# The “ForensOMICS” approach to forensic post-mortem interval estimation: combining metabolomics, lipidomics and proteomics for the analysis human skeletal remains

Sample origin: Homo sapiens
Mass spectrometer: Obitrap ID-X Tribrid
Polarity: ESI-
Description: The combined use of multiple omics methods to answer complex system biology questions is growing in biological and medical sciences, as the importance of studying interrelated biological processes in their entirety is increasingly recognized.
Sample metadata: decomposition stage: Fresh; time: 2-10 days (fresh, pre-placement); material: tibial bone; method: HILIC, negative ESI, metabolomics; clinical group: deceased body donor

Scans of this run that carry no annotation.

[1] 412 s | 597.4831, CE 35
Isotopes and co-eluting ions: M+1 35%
strong (>30%): 552.496 398.391 353.386 236.218 263.923 426.942 204.985 228.883

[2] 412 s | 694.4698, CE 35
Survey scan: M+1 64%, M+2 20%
strong (>30%): 158.975 100.933 115.920
medium (5-30%): 83.050

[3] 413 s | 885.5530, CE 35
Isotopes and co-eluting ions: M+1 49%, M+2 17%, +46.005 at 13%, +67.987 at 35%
strong (>30%): 112.985 817.617 689.557 180.972 255.231
medium (5-30%): 281.247 845.517 346.750 197.117 211.894

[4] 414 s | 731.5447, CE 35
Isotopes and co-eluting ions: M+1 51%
strong (>30%): 685.439 113.025 553.340 595.388 463.290 731.550 462.288
medium (5-30%): 552.338 594.385 281.249

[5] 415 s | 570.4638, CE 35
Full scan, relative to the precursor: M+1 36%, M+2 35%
strong (>30%): 392.235 524.332 570.463 391.233
medium (5-30%): 464.279 484.724 94.015 107.001 306.342

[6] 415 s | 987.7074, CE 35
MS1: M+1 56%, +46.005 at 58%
strong (>30%): 987.703 281.247 512.177 501.839 547.026 366.680 603.344 362.005
medium (5-30%): 123.141 132.908

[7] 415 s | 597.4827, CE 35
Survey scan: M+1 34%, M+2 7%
strong (>30%): 310.273 284.687 572.665 97.001 251.991 348.851 393.318

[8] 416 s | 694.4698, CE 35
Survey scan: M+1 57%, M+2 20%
strong (>30%): 100.933 158.974 115.920
medium (5-30%): 83.050
weak (<5%): 314.814 131.866 145.050 685.522

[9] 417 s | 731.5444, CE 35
strong (>30%): 685.439 553.340 463.290 595.388
medium (5-30%): 462.288 552.339 113.024 731.551 447.281 158.975

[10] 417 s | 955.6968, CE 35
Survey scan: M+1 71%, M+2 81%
strong (>30%): 255.231 335.897 370.879 635.398 923.732 198.113 266.245 155.895 122.108 133.845

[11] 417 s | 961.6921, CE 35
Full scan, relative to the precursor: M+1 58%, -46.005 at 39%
strong (>30%): 281.246 853.527 421.498 709.757 335.983 879.619 805.366 882.734 259.307 131.043

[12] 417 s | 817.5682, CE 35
strong (>30%): 281.247 255.231 225.112 553.372 555.388 579.387 112.985 99.008
medium (5-30%): 243.122 179.107

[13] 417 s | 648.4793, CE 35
strong (>30%): 112.985 612.392
medium (5-30%): 480.296 575.557 470.777 481.766 613.904 415.035 167.848 126.076

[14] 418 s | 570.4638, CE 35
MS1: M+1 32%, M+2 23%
strong (>30%): 392.235 524.332
medium (5-30%): 391.232 397.660 249.993 241.930 254.898 431.103 134.084

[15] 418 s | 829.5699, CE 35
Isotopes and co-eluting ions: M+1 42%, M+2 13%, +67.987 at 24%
strong (>30%): 112.985 769.555 701.556 305.247
medium (5-30%): 281.247 255.231 306.249 793.614 168.042 456.949

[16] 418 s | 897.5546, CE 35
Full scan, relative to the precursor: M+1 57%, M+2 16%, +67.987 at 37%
strong (>30%): 112.985 701.558
medium (5-30%): 180.972 294.221 409.067 227.044 238.788 500.764 231.083 203.930

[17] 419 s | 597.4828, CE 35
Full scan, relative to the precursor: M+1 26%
strong (>30%): 310.274 552.498 480.156 262.190 282.101 276.253 111.867

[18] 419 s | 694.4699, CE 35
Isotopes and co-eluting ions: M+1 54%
strong (>30%): 100.933 158.974 115.920
medium (5-30%): 648.337 227.785 198.826 578.686 256.711 449.839 244.077

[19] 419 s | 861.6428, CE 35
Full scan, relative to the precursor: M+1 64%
strong (>30%): 281.248 817.617 795.623 255.231 282.249
medium (5-30%): 302.001 652.032 407.714 225.112 281.231

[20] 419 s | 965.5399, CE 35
strong (>30%): 255.231 112.985 565.767 551.923 281.248 357.415 129.954 180.972
medium (5-30%): 115.853

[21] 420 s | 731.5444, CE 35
strong (>30%): 685.438 553.340 595.387 463.290
medium (5-30%): 462.289 552.340 594.388 376.240 498.496 113.024

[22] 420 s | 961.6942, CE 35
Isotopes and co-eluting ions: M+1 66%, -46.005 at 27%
strong (>30%): 255.231 281.248 852.397 309.102 308.214 233.168 243.071 96.960 142.113

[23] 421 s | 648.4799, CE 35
strong (>30%): 112.985 612.394 480.296
medium (5-30%): 312.212 423.501 580.370 270.048 272.263 467.574 563.787

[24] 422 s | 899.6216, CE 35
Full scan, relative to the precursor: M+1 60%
strong (>30%): 483.665 808.867 670.991 255.231 159.160 149.071 212.081 127.952 125.044 102.887

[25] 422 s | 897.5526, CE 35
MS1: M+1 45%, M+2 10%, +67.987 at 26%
strong (>30%): 112.985 448.289 701.555 808.663 761.421 450.864
medium (5-30%): 146.901 125.054 156.989 130.151

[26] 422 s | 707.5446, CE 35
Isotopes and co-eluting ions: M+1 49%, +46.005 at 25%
strong (>30%): 97.066 707.549 255.233 471.334 253.218
medium (5-30%): 469.318 95.050 233.103 159.066 497.349

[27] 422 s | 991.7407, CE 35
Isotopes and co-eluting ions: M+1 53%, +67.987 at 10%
strong (>30%): 281.247
medium (5-30%): 447.661 261.267 253.959 115.076 138.925 104.090

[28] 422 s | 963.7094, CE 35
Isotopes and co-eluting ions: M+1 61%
strong (>30%): 255.231 490.526 605.143 878.148 384.146 181.997 173.975 140.025 109.049

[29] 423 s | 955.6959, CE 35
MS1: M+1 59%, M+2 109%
strong (>30%): 909.648 819.630 887.622 255.231 281.247 737.435 308.112
medium (5-30%): 226.914 211.224 145.158

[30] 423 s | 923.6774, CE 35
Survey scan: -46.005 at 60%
strong (>30%): 902.170 295.794 764.688 642.291 470.365 298.831 239.296 138.832 140.911 142.146

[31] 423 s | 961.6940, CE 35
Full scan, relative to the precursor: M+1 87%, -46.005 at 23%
strong (>30%): 281.247 255.232 290.015 198.166 416.486 401.410 210.914 124.939 142.098 154.172

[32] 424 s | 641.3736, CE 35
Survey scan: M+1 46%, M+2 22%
strong (>30%): 465.271 597.369 507.319 506.325
medium (5-30%): 505.319 606.407 253.757 519.259 143.013

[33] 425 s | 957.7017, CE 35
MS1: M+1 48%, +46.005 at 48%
strong (>30%): 281.247 786.006 770.201 954.635 358.310 202.079
medium (5-30%): 153.952 115.075 114.950

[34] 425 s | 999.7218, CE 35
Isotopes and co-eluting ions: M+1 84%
strong (>30%): 255.232 631.983 281.247 795.820 335.895 547.831 156.865 142.851 188.890
medium (5-30%): 99.054

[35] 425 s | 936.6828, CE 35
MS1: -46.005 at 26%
strong (>30%): 687.959 340.288 353.932 361.369 623.393 634.144 312.036 247.924 163.068 120.025

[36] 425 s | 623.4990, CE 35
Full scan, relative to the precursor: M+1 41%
strong (>30%): 403.042 125.096 255.321 609.625 554.941 85.095 438.464 110.980

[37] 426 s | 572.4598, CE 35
strong (>30%): 444.324 77.110 188.073 150.931 211.161 203.148

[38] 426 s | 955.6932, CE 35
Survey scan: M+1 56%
strong (>30%): 819.632 955.693 887.623 281.247 255.232 583.530 490.697 909.643 454.102 471.416

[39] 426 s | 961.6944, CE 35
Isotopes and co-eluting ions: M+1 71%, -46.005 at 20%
strong (>30%): 281.248 518.708 649.603 940.455 330.953 665.003 205.227 126.983 97.977

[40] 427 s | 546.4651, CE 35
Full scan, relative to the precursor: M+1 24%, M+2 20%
strong (>30%): 500.308 482.295
medium (5-30%): 161.094 96.992 371.689 177.888 423.169 94.091 182.125

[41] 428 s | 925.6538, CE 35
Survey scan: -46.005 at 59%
strong (>30%): 255.232 749.136 403.011 714.328 414.000 578.753 495.115 729.415 317.658 131.078

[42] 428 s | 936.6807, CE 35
strong (>30%): 255.232 798.051 394.149 240.215 505.942 389.077 315.098 340.762 250.054 148.027

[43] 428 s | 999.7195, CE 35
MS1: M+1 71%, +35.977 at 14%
strong (>30%): 999.710 255.231 281.247
medium (5-30%): 512.402 295.226 411.863 646.728 568.981 446.412 234.763

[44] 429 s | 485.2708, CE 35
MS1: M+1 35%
strong (>30%): 485.272 116.928 100.933 115.920
medium (5-30%): 153.022 417.927 108.959 103.929 96.973 115.844

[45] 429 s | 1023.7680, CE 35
strong (>30%): 281.247 362.316 355.837 431.266 275.340 160.942
medium (5-30%): 100.067

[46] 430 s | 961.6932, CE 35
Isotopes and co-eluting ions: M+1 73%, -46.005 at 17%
strong (>30%): 255.231 253.216 281.247 269.070 885.916 532.993 415.367 165.193 327.343 568.115

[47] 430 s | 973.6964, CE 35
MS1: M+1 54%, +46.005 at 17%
strong (>30%): 843.631 281.247
medium (5-30%): 973.688 795.561 579.387 197.117 255.231 837.497 909.648 803.272

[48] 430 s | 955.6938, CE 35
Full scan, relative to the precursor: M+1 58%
strong (>30%): 887.618 819.633 281.247
medium (5-30%): 255.232 112.985 590.988 565.932 184.998 287.237 181.122

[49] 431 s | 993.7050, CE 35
strong (>30%): 993.703
medium (5-30%): 281.247 748.280 282.249 502.785
weak (<5%): 271.172 924.356 287.284 151.981 119.044

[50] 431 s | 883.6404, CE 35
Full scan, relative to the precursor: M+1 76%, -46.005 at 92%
strong (>30%): 705.496 717.113 311.966 499.790 319.348 306.146 281.245 266.195 292.246 282.126

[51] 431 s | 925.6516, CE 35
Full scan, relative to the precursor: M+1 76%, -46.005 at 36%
strong (>30%): 255.232 808.285 355.771 275.821 614.155 315.393 307.038 239.103 348.695 103.882

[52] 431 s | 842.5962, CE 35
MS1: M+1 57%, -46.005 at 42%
strong (>30%): 778.544 796.559 707.781 397.747 181.901 151.069 169.106 192.159 123.163 115.910

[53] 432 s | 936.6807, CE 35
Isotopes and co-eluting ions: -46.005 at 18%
strong (>30%): 936.693 269.809 697.569 908.371 281.247
medium (5-30%): 147.093 124.990 107.042 96.870

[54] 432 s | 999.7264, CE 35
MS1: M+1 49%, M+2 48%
strong (>30%): 255.231 281.248 295.224 297.244 727.841 379.435 527.899 490.681 871.510
medium (5-30%): 255.856

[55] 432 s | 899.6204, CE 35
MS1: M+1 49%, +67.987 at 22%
strong (>30%): 831.632 899.625 281.247
medium (5-30%): 567.388 861.637 208.783 229.078 209.031 204.063 124.898

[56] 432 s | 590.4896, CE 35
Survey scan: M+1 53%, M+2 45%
strong (>30%): 590.490 423.382 561.959 314.249 473.217 138.943 286.999

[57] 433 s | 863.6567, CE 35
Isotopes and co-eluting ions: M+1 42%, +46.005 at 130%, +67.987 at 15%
strong (>30%): 863.658 281.247
medium (5-30%): 255.231 399.755 661.212 722.849 502.976 337.856 214.863 138.990

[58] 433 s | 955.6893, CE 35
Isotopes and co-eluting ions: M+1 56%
strong (>30%): 887.623 909.646 281.247 255.232 484.720 542.709 310.827
medium (5-30%): 327.900 195.025 104.960

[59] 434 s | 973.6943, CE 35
strong (>30%): 843.632 281.247 795.561
medium (5-30%): 706.938 839.459 505.591 475.527 410.752 618.641 456.557

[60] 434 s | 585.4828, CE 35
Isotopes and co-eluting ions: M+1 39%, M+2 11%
strong (>30%): 139.007 343.371 364.363 446.779 334.002 364.816 518.435 265.792 111.976 90.120
